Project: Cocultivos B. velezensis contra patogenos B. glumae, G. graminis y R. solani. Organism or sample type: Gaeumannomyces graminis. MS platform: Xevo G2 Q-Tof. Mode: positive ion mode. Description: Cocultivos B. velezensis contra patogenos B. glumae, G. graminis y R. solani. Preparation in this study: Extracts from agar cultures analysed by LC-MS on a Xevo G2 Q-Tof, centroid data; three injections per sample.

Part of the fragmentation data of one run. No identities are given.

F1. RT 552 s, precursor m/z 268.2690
vs (above 70% of base peak): m/z 86.1004 268.2713
w (below 10%): m/z 69.0762 84.0859 90.0215 91.0594 97.1047 115.0548 133.0059 140.1146 142.1278 156.1431 183.1861 184.1664

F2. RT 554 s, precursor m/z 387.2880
vs (above 70% of base peak): m/z 199.1405 357.2405
s (30-70%): m/z 198.1330 214.1654 371.2562 387.2883
m (10-30%): m/z 184.1176 341.2101 342.2155 358.2438 372.2612
w (below 10%): m/z 200.1452 329.2086 356.2341

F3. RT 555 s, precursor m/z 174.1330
vs (above 70% of base peak): m/z 144.0849
s (30-70%): m/z 91.0570 117.0625 130.0696 158.1018
m (10-30%): m/z 77.0410 106.0689 115.0574 118.0680 131.0765 132.0839 143.0780 145.0904 159.1078

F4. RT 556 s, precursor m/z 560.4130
vs (above 70% of base peak): m/z 387.2880
m (10-30%): m/z 214.1651 388.2909
w (below 10%): m/z 199.1418 215.1667 357.2397 358.2425 371.2561 372.2637 389.2949 514.3307 544.3806 545.3818 560.4152

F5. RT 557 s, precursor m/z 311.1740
vs (above 70% of base peak): m/z 161.1007
s (30-70%): m/z 135.0483
m (10-30%): m/z 118.0817 146.0771 162.1040
w (below 10%): m/z 105.0740 107.0528 115.0576 117.0736 133.1053 136.0520 147.0804 161.1352 177.0591

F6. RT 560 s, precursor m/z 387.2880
vs (above 70% of base peak): m/z 199.1405 357.2409
s (30-70%): m/z 198.1327 214.1647 387.2884
m (10-30%): m/z 184.1162 342.2169 356.2366 358.2443 371.2555 372.2638
w (below 10%): m/z 200.1436 329.2067 341.2127

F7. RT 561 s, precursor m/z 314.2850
vs (above 70% of base peak): m/z 81.0743 95.0894
s (30-70%): m/z 67.0582 71.0881 85.1035 93.0739 97.1048 109.1044 248.9966
m (10-30%): m/z 69.0741 79.0551 83.0883 191.0047 207.0372

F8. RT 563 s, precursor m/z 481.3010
vs (above 70% of base peak): m/z 355.2320
s (30-70%): m/z 481.3021
m (10-30%): m/z 356.2354
w (below 10%): m/z 123.1242 130.0720 140.0746 167.9989 173.0727 174.0887 186.1338 219.0658 242.0587 291.1779 303.2384

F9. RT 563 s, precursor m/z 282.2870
vs (above 70% of base peak): m/z 69.0736 81.0733 83.0886 93.0737 97.1039 107.0882
s (30-70%): m/z 79.0575 91.0574 95.0897 97.0673 121.1045 135.1211
m (10-30%): m/z 86.0641 100.0795

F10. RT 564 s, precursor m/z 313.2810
vs (above 70% of base peak): m/z 95.0891
s (30-70%): m/z 71.0889 81.0735 83.0888 85.1050 161.1021 162.1057
m (10-30%): m/z 67.0559 77.0413 91.0601 93.0752 109.1076 135.0491 248.9967

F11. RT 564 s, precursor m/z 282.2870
vs (above 70% of base peak): m/z 69.0732 81.0731 83.0893 93.0737 95.0892 97.1046 107.0894
s (30-70%): m/z 77.0422 79.0572 91.0579 97.0684 111.0845 121.1036
m (10-30%): m/z 135.1217

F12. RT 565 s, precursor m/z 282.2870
vs (above 70% of base peak): m/z 69.0726 81.0741 83.0887 93.0732
s (30-70%): m/z 79.0579 91.0574 95.0886 97.0675 97.1039 107.0897 121.1052
m (10-30%): m/z 86.0637 100.0784 135.1219

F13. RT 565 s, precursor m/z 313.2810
vs (above 70% of base peak): m/z 95.0871
s (30-70%): m/z 119.0846 135.0480 136.0490 161.1000 162.1041 251.9883
m (10-30%): m/z 79.0579 93.0078 105.0737 106.0943 123.1237 131.0862 163.1045

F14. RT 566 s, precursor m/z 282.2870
vs (above 70% of base peak): m/z 83.0892 93.0727
s (30-70%): m/z 69.0723 79.0573 81.0740 91.0588 95.0885 97.1060 107.0916
m (10-30%): m/z 77.0411 97.0687 100.0793 121.1058 135.1207

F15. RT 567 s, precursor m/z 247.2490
vs (above 70% of base peak): m/z 124.0882
s (30-70%): m/z 176.0661
m (10-30%): m/z 107.0887 148.0928 149.0878 202.0750
w (below 10%): m/z 79.0524 83.0683 91.0568 128.0919 151.0953 155.0957 176.0784 225.0459

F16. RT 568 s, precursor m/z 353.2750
vs (above 70% of base peak): m/z 294.2291
s (30-70%): m/z 79.0587 81.0740 93.0752 95.0887 105.0739 121.1045 165.1329 224.1490 238.1711 264.1818 279.2038 295.2310
m (10-30%): m/z 171.1117

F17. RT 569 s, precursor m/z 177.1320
vs (above 70% of base peak): m/z 91.0582
s (30-70%): m/z 105.0732 119.0890
m (10-30%): m/z 77.0421 103.0578 107.0536 115.0583 117.0737 122.0763 129.0742 133.1060 137.1018
w (below 10%): m/z 79.0578 104.0635

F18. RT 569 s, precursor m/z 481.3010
vs (above 70% of base peak): m/z 355.2328
s (30-70%): m/z 481.3031
m (10-30%): m/z 356.2362
w (below 10%): m/z 111.0526 119.0895 130.0696 160.0815 165.1111 165.1291 167.0873 174.1312 274.2251 347.2350 374.7534

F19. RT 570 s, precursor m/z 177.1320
vs (above 70% of base peak): m/z 91.0579
s (30-70%): m/z 105.0730 119.0888
m (10-30%): m/z 77.0421 79.0576 103.0583 104.0658 107.0533 115.0580 117.0725 122.0756 129.0722 137.1005
w (below 10%): m/z 128.0659

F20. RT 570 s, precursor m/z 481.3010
vs (above 70% of base peak): m/z 355.2268 481.2974
s (30-70%): m/z 356.2410
m (10-30%): m/z 79.0506 174.1312 175.1332 204.1341
w (below 10%): m/z 109.0993 118.0723 135.0514 148.0263 149.0668 347.2222 452.2909

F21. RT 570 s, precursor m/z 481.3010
vs (above 70% of base peak): m/z 355.2304 481.3000
m (10-30%): m/z 338.3551
w (below 10%): m/z 95.0808 144.0700 153.0716 161.0939 172.1178 266.2021 292.1682 301.1496 329.2085 336.2024 407.0669

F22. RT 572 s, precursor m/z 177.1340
vs (above 70% of base peak): m/z 91.0574 119.0887
s (30-70%): m/z 105.0737 115.0566
m (10-30%): m/z 77.0418 79.0574 103.0590 107.0527 117.0740 122.0771 129.0745
w (below 10%): m/z 104.0660 133.1039 134.1128

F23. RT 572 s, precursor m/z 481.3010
vs (above 70% of base peak): m/z 355.2328
s (30-70%): m/z 481.3014
m (10-30%): m/z 107.0889 111.0829 123.1256 135.1195 136.0219 144.0748 172.1229 174.1338 289.1417 322.2015 356.2296 408.0706

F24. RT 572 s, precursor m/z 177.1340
vs (above 70% of base peak): m/z 91.0575
s (30-70%): m/z 105.0731 119.0889
m (10-30%): m/z 77.0414 79.0562 93.0755 103.0589 107.0533 115.0576 116.0655 117.0749 120.0925 122.0737
w (below 10%): m/z 133.1056

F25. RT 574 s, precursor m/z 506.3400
vs (above 70% of base peak): m/z 262.1677
s (30-70%): m/z 186.1333 254.2487 313.1630 359.1714
m (10-30%): m/z 171.1143 184.1206 219.1102 292.1867 341.1667 378.2521 432.2212 490.3062 491.2977

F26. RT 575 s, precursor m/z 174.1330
vs (above 70% of base peak): m/z 150.0508
s (30-70%): m/z 91.0570 144.0851 151.0574
m (10-30%): m/z 115.0606 117.0625 118.0697 119.0900 127.0572 130.0696 143.0778 149.0429 152.0685 158.1017

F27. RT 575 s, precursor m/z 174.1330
vs (above 70% of base peak): m/z 150.0510
s (30-70%): m/z 151.0567
m (10-30%): m/z 144.0858 149.0411 152.0675
w (below 10%): m/z 91.0573 102.0474 103.0562 117.0606 118.0678 125.0407 126.0498 130.0692 158.1002

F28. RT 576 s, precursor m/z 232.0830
vs (above 70% of base peak): m/z 176.0669 203.0784
s (30-70%): m/z 151.0587 177.0713 204.0844
m (10-30%): m/z 202.0701 232.0816
w (below 10%): m/z 126.0387 150.0502 152.0635 175.0590 178.0754 201.0627 205.0883

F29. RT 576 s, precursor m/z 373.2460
vs (above 70% of base peak): m/z 373.2445
m (10-30%): m/z 91.0581 229.1229
w (below 10%): m/z 125.0363 128.0656 133.1042 145.1070 157.1147 174.1353 193.1035 196.1239 200.1458 232.1315 249.1583

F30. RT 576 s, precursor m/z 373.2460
vs (above 70% of base peak): m/z 373.2412
m (10-30%): m/z 91.0603 141.0768 229.1302 272.1544
w (below 10%): m/z 91.0522 92.0604 95.0901 174.1224 180.0904 183.1190 194.1159 208.1296 234.1575
